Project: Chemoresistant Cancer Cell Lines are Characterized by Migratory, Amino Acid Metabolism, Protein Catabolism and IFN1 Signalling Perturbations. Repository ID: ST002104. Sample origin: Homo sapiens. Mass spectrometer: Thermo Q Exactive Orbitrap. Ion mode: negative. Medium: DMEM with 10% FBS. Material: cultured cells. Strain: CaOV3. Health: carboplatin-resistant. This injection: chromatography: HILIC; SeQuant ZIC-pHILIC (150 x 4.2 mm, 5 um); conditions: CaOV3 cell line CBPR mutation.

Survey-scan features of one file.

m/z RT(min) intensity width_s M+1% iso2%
983.669 15.87 1.3e6 23 - -
727.778 15.87 1.1e6 20 - -
485.351 15.87 7.9e5 9 - -
548.362 15.87 7.8e5 8 - -
400.813 15.87 7.1e5 8 - -
643.333 15.87 6.9e5 8 - -
91.636 15.87 5.9e5 10 - -
928.717 15.87 5.9e5 9 - -
730.782 15.87 5.8e5 16 - -
453.849 15.88 4.5e6 29 - -
335.899 15.88 3.9e6 35 - -
420.878 15.88 2.8e6 29 - -
295.405 15.88 2.4e6 31 - -
112.040 15.88 2.2e6 17 - -
599.832 15.88 1.9e6 27 - -
303.909 15.88 1.8e6 27 - -
683.438 15.88 1.7e6 9 - -
207.953 15.88 1.5e6 35 - -
161.045 15.88 1.4e6 25 - -
409.886 15.88 1.3e6 21 - -
390.378 15.88 1.3e6 23 - -
548.825 15.88 1.3e6 27 - -
379.888 15.88 1.1e6 24 - -
486.854 15.88 9.8e5 30 - -
314.917 15.88 9.0e5 35 - -
123.971 15.88 8.3e5 36 - -
150.962 15.88 7.4e5 34 - -
558.342 15.88 7.1e5 17 - -
473.859 15.90 4.6e6 30 - -
738.758 15.90 3.8e6 24 - -
190.018 15.90 3.2e6 15 - -
613.798 15.90 3.0e6 32 - -
442.861 15.90 2.4e6 28 - -
844.724 15.90 2.2e6 20 - -
96.988 15.90 1.7e6 25 - -
716.787 15.90 1.5e6 21 - -
866.715 15.90 1.1e6 15 - -
798.796 15.90 1.1e6 15 - -
1015.672 15.90 1.0e6 19 - -
164.964 15.90 9.9e5 36 - -
820.779 15.90 9.6e5 26 - -
590.353 15.90 9.2e5 10 - -
504.859 15.91 2.4e6 29 - -
613.297 15.91 1.9e6 16 - -
493.868 15.91 1.8e6 18 - -
758.769 15.91 1.6e6 19 - -
580.314 15.91 1.1e6 18 - -
686.279 15.91 1.0e6 20 - -
474.359 15.91 9.2e5 15 - -
745.813 15.91 8.1e5 10 - -
208.954 15.91 8.0e5 25 - -
792.244 15.91 6.9e5 14 - -
143.991 15.91 6.7e5 25 - -
274.926 15.91 6.1e5 37 - -
228.955 15.93 3.8e6 46 - -
557.841 15.93 2.8e6 27 - -
736.796 15.93 1.9e6 24 - -
707.768 15.93 1.8e6 18 - -
725.806 15.93 1.7e6 5 - -
749.759 15.93 1.4e6 21 - -
714.814 15.93 1.2e6 22 - -
535.859 15.93 1.2e6 20 - -
163.963 15.93 1.2e6 34 - -
842.761 15.93 9.7e5 15 - -
315.401 15.93 7.9e5 15 - -
702.790 15.93 7.4e5 18 - -
538.332 15.93 7.4e5 8 - -
206.939 15.93 7.4e5 7 - -
337.396 15.93 6.5e5 17 - -
610.823 15.94 3.6e6 23 - -
325.904 15.94 2.9e6 31 - -
705.796 15.94 1.9e6 15 - -
833.741 15.94 1.3e6 26 - -
853.752 15.94 1.1e6 22 - -
560.315 15.94 1.0e6 30 81 -
454.350 15.94 9.0e5 14 - -
862.772 15.94 8.4e5 11 - -
343.879 15.94 6.6e5 9 - -
932.690 15.94 6.5e5 11 - -
350.040 15.94 5.8e5 42 - -
348.888 15.96 3.3e6 35 - -
246.942 15.96 2.7e6 35 - -
230.936 15.96 2.6e6 38 - -
822.751 15.96 1.3e6 14 - -
800.770 15.96 1.0e6 23 - -
813.732 15.96 9.2e5 23 - -
186.972 15.96 8.8e5 41 - -
622.316 15.96 7.8e5 21 - -
633.797 15.96 5.9e5 5 - -
401.369 15.98 4.6e6 29 - -
229.935 15.98 4.1e6 36 - -
621.814 15.98 3.2e6 29 - -
296.906 15.98 1.8e6 35 - -
683.815 15.98 1.6e6 29 - -
390.879 15.98 9.7e5 18 - -
418.903 15.98 9.2e5 33 - -
376.887 15.98 6.4e5 5 - -
537.832 15.99 3.8e6 25 - -
250.939 15.99 3.4e6 42 - -
771.741 15.99 3.0e6 28 - -
